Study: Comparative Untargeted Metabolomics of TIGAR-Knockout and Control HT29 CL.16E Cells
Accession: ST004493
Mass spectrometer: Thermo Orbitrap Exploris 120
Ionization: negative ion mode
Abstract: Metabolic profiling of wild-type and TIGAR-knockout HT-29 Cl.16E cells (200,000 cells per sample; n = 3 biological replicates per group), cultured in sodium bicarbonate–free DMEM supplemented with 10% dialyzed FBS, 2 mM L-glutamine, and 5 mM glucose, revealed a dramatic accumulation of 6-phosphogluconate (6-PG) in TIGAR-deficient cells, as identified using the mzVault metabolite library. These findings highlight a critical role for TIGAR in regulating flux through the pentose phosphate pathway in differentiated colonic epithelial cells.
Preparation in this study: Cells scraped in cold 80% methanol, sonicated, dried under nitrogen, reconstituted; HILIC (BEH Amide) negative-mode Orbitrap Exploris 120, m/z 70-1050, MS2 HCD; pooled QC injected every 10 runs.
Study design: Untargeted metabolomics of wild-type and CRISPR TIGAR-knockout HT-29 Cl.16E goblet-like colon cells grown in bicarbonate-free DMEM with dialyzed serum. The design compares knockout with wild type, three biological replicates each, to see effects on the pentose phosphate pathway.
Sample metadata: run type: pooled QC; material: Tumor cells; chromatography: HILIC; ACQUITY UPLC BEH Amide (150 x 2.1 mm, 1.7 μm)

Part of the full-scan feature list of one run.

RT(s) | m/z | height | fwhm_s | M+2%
578 | 94.981 | 1.6e7 | 2 | -
578 | 76.970 | 8.1e6 | 4 | -
579 | 112.986 | 3.5e7 | 8 | -
581 | 112.986 | 3.5e7 | 7 | -
581 | 94.981 | 1.7e7 | 3 | -
581 | 184.961 | 1.1e7 | 9 | -
582 | 76.970 | 8.1e6 | 5 | -
583 | 184.961 | 1.1e7 | 2 | -
584 | 184.961 | 1.1e7 | 2 | -
585 | 76.970 | 7.8e6 | 3 | -
586 | 94.981 | 1.6e7 | 2 | -
587 | 184.961 | 1.1e7 | 5 | -
588 | 94.981 | 1.8e7 | 5 | -
590 | 112.986 | 3.1e7 | 4 | -
591 | 94.981 | 1.5e7 | 2 | -
593 | 94.981 | 1.5e7 | 1 | -
597 | 94.981 | 1.6e7 | 4 | -
597 | 184.961 | 1.1e7 | 8 | -
